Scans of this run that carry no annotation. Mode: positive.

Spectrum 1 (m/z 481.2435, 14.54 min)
strong (>30%): 251.0681
medium (5-30%): 80.9491 81.0309 81.0709 90.9795 96.0897 123.0427 139.0396 207.0650 216.9262 224.0939 226.9547 237.1508 247.1216 249.1095 253.1084 263.1274 269.0809 271.0837 284.9915 291.1513 293.1420 304.1264 313.1750 335.1816 335.2145 336.1869 345.2327 346.9838 351.2470 353.1948 372.8045 463.2909 479.2212 479.3521 481.2478

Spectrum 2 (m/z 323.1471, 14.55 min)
strong (>30%): 281.0783 323.1508
medium (5-30%): 111.0797 123.0412 181.0794 184.8913 186.8858 187.0430 192.0741 196.0135 197.0819 203.0395 210.0683 211.0747 219.0974 221.1109 234.2040 237.1071 239.0658 241.9763 253.8719 257.0447 259.0767 261.0709 263.2003 264.2302 266.1086 267.1292 271.0943 291.1337 294.0654 305.2864 307.1139 321.0728 321.1452 321.1634

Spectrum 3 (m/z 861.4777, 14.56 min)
strong (>30%): 605.2397 861.4807
medium (5-30%): 158.9623 226.9510 228.9816 270.9882 301.2090 320.8659 329.0284 330.0249 341.9260 423.2845 451.2354 565.3180 583.2535 859.4698
weak (<5%): 123.0429 218.9866 252.8700 262.9483 285.9973 299.1465 304.9036 320.9546 328.2292 351.1426 367.1995 385.1909 499.2241 564.0651 573.4880 585.2448 600.2859 607.2960 617.6573 664.4505

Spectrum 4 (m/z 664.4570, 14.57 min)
strong (>30%): 664.4568
medium (5-30%): 81.0324 158.9670 226.9503 243.1730 345.2382 396.2187 420.2094 438.2287 662.4671
weak (<5%): 83.0102 101.0765 141.9938 147.1176 184.8914 193.0867 197.2009 218.8994 252.8776 272.0610 302.9367 327.0792 330.0350 362.9200 377.1401 398.2245 409.2149 430.8981 456.8280 531.0484 538.5157 574.9766 598.8408 620.4510 625.0358 662.3719

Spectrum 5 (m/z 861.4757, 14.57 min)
strong (>30%): 861.4757
medium (5-30%): 158.9649 226.8156 226.9476 270.9858 288.9927 320.8620 329.0289 330.0281 331.0305 345.0243 420.8859 583.2601 584.2556 605.2313 606.2256 639.4915 664.4660
weak (<5%): 195.0582 212.9774 229.0420 262.2504 301.2150 317.1731 362.9338 422.9183 430.9711 452.9626 514.9666 524.8027 566.8890 585.2698 607.2544 609.2589 636.4493 831.8505

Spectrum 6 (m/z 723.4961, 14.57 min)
strong (>30%): 148.9990 721.4755 723.4883
medium (5-30%): 123.0407 128.9518 140.0687 175.1454 184.8910 226.9489 249.9203 252.8777 255.9792 259.1819 263.2426 273.9337 291.2635 294.9421 393.1943 443.2694 449.0818 453.8737 462.2699 516.8694 542.7903 547.0206 576.5071 584.8255 597.5064 599.5045 608.8900 659.0894 664.4586 685.4410 686.4417 699.4291 720.3800

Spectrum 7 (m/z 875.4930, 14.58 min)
strong (>30%): 226.9520 875.5016
medium (5-30%): 123.0443 125.9370 155.0083 176.9881 177.9789 236.8928 267.1156 288.9979 313.8416 336.9446 358.9711 362.9309 459.0510 592.9243 597.2657 605.2320 606.2463 745.4717
weak (<5%): 90.9757 123.0223 200.9522 240.9645 289.1127 316.2199 324.1901 342.1259 346.8815 403.0009 420.0420 420.9588 536.3297 569.8994 780.8033 811.4577

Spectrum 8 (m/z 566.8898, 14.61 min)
strong (>30%): 158.9652 226.9538 362.9285 430.9463
medium (5-30%): 90.9759 132.9958 137.0610 160.0419 166.0909 197.0463 220.1027 227.9319 236.9330 267.0968 280.8923 282.2780 287.1075 294.9425 296.0928 296.8589 297.2623 298.0227 320.8641 349.1469 360.8915 362.8975 363.9366 424.8203 443.8708 498.8448 506.3046 526.0492 554.2128 563.4451 564.1990 565.3093

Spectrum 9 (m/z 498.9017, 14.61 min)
strong (>30%): 90.9757 158.9625 226.9516
medium (5-30%): 97.0998 174.9473 184.8852 228.0999 229.7771 230.0548 243.1470 259.0925 259.1263 267.0247 268.0387 275.1611 280.8961 281.0779 294.9368 313.8529 337.1591 362.9463 371.1507 384.8806 411.2981 418.1584 430.9124 447.0956 466.1214 483.1183 497.0079 497.1467
weak (<5%): 179.0995 253.1002 270.1003 282.8954

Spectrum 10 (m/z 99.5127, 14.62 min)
strong (>30%): 88.0032 97.0094 98.0059
medium (5-30%): 78.9993 79.9959 83.9964 89.0049

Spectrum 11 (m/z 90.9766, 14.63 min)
strong (>30%): 88.0047
medium (5-30%): 78.9982 89.0007
weak (<5%): 80.0998 80.9845 84.9932 87.0024 90.9757

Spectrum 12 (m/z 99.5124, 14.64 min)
strong (>30%): 78.9998 88.0052 97.0095 98.0072
medium (5-30%): 77.9947 83.9972 84.9943 89.0036 93.0037 93.9999
weak (<5%): 78.9318 87.0013 92.9486

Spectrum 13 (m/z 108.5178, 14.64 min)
strong (>30%): 79.0000 87.0058 96.0087 97.0100 98.0131
medium (5-30%): 86.0065 87.8894 88.0050 89.0101 96.0283 96.0569 97.1305 105.0157 106.0140

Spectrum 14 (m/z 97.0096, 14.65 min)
strong (>30%): 88.0038 97.0082
medium (5-30%): 78.0005 79.0070 85.9441 87.0042

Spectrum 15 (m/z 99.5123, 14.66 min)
strong (>30%): 88.0041 97.0094 98.0080
medium (5-30%): 78.9987 87.0046 89.0030 93.0010
weak (<5%): 76.9317 79.0174 79.9972 84.1074 84.9941 86.9443 88.0957 90.0019 96.0108

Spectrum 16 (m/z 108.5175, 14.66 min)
strong (>30%): 87.0037 96.0099
medium (5-30%): 77.9992 82.9951 86.0083 88.0052 97.0087 98.0131 99.9473 104.0177 105.0150
weak (<5%): 76.0000 79.9414 85.0061 85.9806 87.9532 89.0095 89.9241 90.9488 95.0118 97.9490 99.0154 100.0129 106.0142 107.0164

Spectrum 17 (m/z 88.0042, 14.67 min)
strong (>30%): 78.0006
medium (5-30%): 77.0018 82.9960 85.0078 86.0889

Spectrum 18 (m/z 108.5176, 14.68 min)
strong (>30%): 87.0040 96.0090
medium (5-30%): 77.9980 82.9967 86.0058 88.0046 99.9476
weak (<5%): 76.9997 81.9365 83.0860 83.9967 87.0828 87.9157 90.9481 91.8638 95.0084 96.9969 98.0162 99.0117 100.0065 105.0162

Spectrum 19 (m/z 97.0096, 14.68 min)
strong (>30%): 87.0042
medium (5-30%): 77.9976 81.9369 82.9972 88.0019 97.0098
weak (<5%): 85.0028 88.8656

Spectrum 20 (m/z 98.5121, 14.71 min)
strong (>30%): 87.0039 96.0095
medium (5-30%): 77.9991 97.0098
weak (<5%): 79.0001 79.0196 82.9965 86.0069 88.0023 88.0226 89.1196 90.9500 94.0108 95.0117

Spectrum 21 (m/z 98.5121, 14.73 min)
strong (>30%): 87.0043 96.0091
medium (5-30%): 77.9987 82.9965 97.0105
weak (<5%): 77.0011 79.0000 81.9980 83.9976 87.0934 88.0036 88.0222 93.0151 95.0106 96.1118 96.9466

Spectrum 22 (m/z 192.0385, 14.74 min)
strong (>30%): 100.9958 114.8509 128.9507 135.0428 145.0517 146.9598 149.9474 153.0328 159.0288 160.0181 160.0538 162.0181 164.9888 169.0230 172.0278 178.0569 179.0320 185.0580 192.0424
medium (5-30%): 84.9595 121.9502 123.9721 132.0793 141.9701 146.0124 151.0131 161.0391 167.9470 168.0324 182.0475

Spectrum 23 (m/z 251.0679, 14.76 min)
strong (>30%): 251.0703
medium (5-30%): 84.9570 85.0650 114.9875 127.0065 129.9980 131.9720 141.0220 144.0387 146.9223 163.0279 170.0180 172.0485 178.9919 186.9460 192.8939 193.0354 195.0598 201.9203 202.9834 203.1048 208.8811 210.9481 212.0737 216.0440 222.8760 225.9287 225.9796 226.9189 227.9468 229.9262 242.8505

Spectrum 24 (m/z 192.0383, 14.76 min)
strong (>30%): 123.9646 127.0455 128.9502 134.9071 146.9609 161.0353 168.0274 168.9969 172.0283 175.0718 178.0559 185.0583 186.0538
medium (5-30%): 81.8728 82.9313 107.9598 115.0123 128.0192 149.9543 157.0658 160.0167 160.1525 162.9885 164.9895 167.0753 167.9642 168.9262 169.9618 182.0515 190.0622

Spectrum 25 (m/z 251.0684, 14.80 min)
strong (>30%): 251.0697
medium (5-30%): 129.0704 144.9146 145.1007 159.9667 161.0108 212.0706 239.0735 241.0808
weak (<5%): 84.9629 95.9733 115.0044 123.0402 131.8607 133.0994 135.0825 141.0041 159.0359 179.0355 180.9317 188.9023 198.9388 209.0465 222.9331 224.9359 226.8849 226.9182 227.0983 228.0155 229.0842 233.2283 242.8953 243.0846 244.9366 245.8725 247.1149

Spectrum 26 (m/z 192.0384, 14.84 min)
strong (>30%): 125.0040 128.9494 143.0240 151.0125 178.0578 181.0280 185.0547
medium (5-30%): 106.9894 110.9737 127.9544 129.0674 130.0019 142.0102 146.9650 149.9557 151.0424 154.0770 155.9865 159.0383 160.0171 161.0190 161.0374 162.0415 167.9525 168.0520 169.9675 172.0237 175.0473 185.9601 187.0654 188.0430 189.0713 190.0287 192.0374

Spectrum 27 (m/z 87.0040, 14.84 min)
strong (>30%): 77.0011 87.0038
medium (5-30%): 75.0057

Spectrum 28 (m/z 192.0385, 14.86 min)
strong (>30%): 128.9491 172.0268 181.0307 185.0600 189.0545 192.0357
medium (5-30%): 107.9379 113.9595 115.9595 125.0043 129.9523 131.9772 132.0227 141.9630 146.9596 146.9830 151.0126 159.0159 159.0356 160.0173 165.1256 168.0397 170.0390 171.0473 172.0530 172.9756 176.0390 177.0361 179.9869 180.0289 187.0400

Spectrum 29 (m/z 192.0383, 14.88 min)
strong (>30%): 128.9521 146.9621 157.0692 160.0173 164.9843 169.0210 172.0276 175.0413 178.0570 181.0302 183.0343 185.0588 192.0421
medium (5-30%): 107.9232 128.0623 131.0493 131.9720 134.0223 135.0448 147.0127 150.0135 158.0406 158.0703 158.9352 159.0344 161.1666 168.0426 169.0812 169.9472 171.0418 182.0533 186.0442 190.0550

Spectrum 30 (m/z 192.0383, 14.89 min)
strong (>30%): 128.9492 146.9622 160.0168 168.0350 172.0259 181.0331 192.0368
medium (5-30%): 84.9580 88.9666 97.9661 98.0566 105.9636 108.9578 129.9490 131.9768 138.9448 140.9506 147.0091 151.0139 162.0240 164.9848 167.9536 169.0233 172.1505 185.0588 186.0620 189.0500 190.0019

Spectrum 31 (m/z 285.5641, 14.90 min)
strong (>30%): 155.0848 188.8743 208.8816 213.0552 226.8937 229.0879 265.0508 273.0701 282.8857
medium (5-30%): 141.0686 160.8639 170.8655 172.8619 175.0384 182.0722 189.0504 190.8747 198.8752 213.9856 214.0601 215.8988 228.0822 228.9632 230.0890 232.9565 234.9682 243.9715 246.8679 248.9694 261.0262 272.0570 275.0732 280.0293 282.0729 283.0910 283.8835

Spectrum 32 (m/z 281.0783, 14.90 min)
strong (>30%): 281.0754
medium (5-30%): 83.0849 113.0594 121.1003 125.9620 155.0475 175.0136 176.9024 183.0778 190.8724 192.8715 198.0205 199.0732 200.0458 211.0755 213.0555 214.0640 216.0331 220.0794 226.9776 233.8867 234.9738 236.0474 239.8640 239.9437 241.9640 242.8895 244.0674 248.9446 253.8676 256.1114 259.9007 264.9141 270.0836 272.0617 275.8828

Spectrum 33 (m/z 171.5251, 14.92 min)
strong (>30%): 84.9589 97.0080 108.9589 130.0104 131.9308 132.0020 139.9856 148.9778 150.0165 158.9635 168.0431 169.0230 169.0549
medium (5-30%): 78.9932 103.0537 103.9497 112.9535 113.0953 113.9627 116.0005 116.0210 116.9723 117.9217 128.9521 130.9688 132.0502 142.9650 146.9347 148.0196 155.9691 159.0394 160.0145 160.0492 163.0256 167.0271 167.0859

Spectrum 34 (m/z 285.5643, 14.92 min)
strong (>30%): 213.0555 229.0857 273.0645 274.0541
medium (5-30%): 106.1219 142.9538 159.0447 172.8612 175.0372 176.9907 182.0704 185.0690 188.0441 190.8738 197.8934 211.0812 214.0592 215.8833 216.0604 218.8644 222.8905 226.8927 228.0725 230.9308 232.8522 254.8926 257.0597 265.0482 266.0495 266.0947 273.0133 275.0739 280.8951 282.0729 282.8858 283.0029

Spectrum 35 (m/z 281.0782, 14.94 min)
strong (>30%): 281.0814
medium (5-30%): 133.9713 158.9777 170.9817 186.0625 189.0563 197.9739 198.0215 203.0007 208.8804 213.0567 216.0304 218.9560 221.9306 226.9912 227.0676 228.8615 230.8540 234.0466 241.0570 241.0855 241.8897 242.0926 243.1026 253.8778 259.8959 260.9188 262.0687 263.2686 264.2405 266.0572 270.0915 272.0604 276.2434 278.9242 279.2274

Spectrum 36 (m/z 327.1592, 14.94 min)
strong (>30%): 239.0705 271.0982 327.1614
medium (5-30%): 172.8635 175.0396 190.8721 202.8705 203.0347 208.8833 213.0549 217.0513 218.8687 226.8923 227.0695 229.0463 241.0482 246.8654 253.0853 259.0996 260.9512 264.8734 272.0976 276.9795 282.8825 285.1144 297.1130 303.0314 311.1369
weak (<5%): 211.0723 229.0831 236.8801 243.0669 255.0653 260.9865 286.1255 305.0109

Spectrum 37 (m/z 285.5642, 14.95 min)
strong (>30%): 213.0549 229.0862 246.8620 264.8727 265.0501 272.0583 273.0715 274.0573 281.0681 282.0732 282.8818
medium (5-30%): 155.0854 169.0644 170.0377 172.8634 175.0380 182.0749 185.0600 187.0383 189.0563 190.8761 214.0610 226.8938 228.0735 244.8682 244.9844 245.8646 252.9790 256.0465 260.8948 263.0539 264.0625 266.0682 267.0422 275.0724 283.1070

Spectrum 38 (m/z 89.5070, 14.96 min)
strong (>30%): 87.0041
medium (5-30%): 77.9989 81.9375 82.9977 86.0061
weak (<5%): 77.0007 78.9977 79.9954 83.9386 86.9496 87.9440 88.0025

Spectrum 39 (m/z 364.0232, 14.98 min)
strong (>30%): 213.0555 331.0472 345.0288
medium (5-30%): 155.0863 159.0358 171.0508 172.0520 172.0925 185.0649 185.0981 224.9917 227.0228 229.0518 233.0153 237.0768 242.0900 242.9720 245.1176 257.0489 261.1067 266.0716 275.0049 293.3312 295.3456 303.0093 313.0370 317.0631 318.7900 324.1231 329.8503 330.0205 338.9506 339.9360 346.9690 354.3482 362.0970

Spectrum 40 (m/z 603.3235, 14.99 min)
strong (>30%): 213.0554 345.2399
medium (5-30%): 81.0314 125.0570 183.0993 185.0607 214.0578 228.0769 243.0646 243.1743 346.2464 349.1408 374.0071 386.1076 491.1456
weak (<5%): 95.0859 155.0860 187.0756 211.0730 229.0787 243.1011 255.0517 257.0648 258.0889 259.0890 267.0303 272.0667 281.0742 303.0552 350.1473 369.0977 371.1064 375.0110 378.0981 486.1185 492.1485

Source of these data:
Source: Citrus sinensis
Instrument: maXis 4G
Study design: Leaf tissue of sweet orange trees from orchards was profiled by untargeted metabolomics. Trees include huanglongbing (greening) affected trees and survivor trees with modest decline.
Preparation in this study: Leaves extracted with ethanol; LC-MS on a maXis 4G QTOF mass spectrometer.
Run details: extract: ethanol; method: maXis 4G LC-MS; material: leaf
Study: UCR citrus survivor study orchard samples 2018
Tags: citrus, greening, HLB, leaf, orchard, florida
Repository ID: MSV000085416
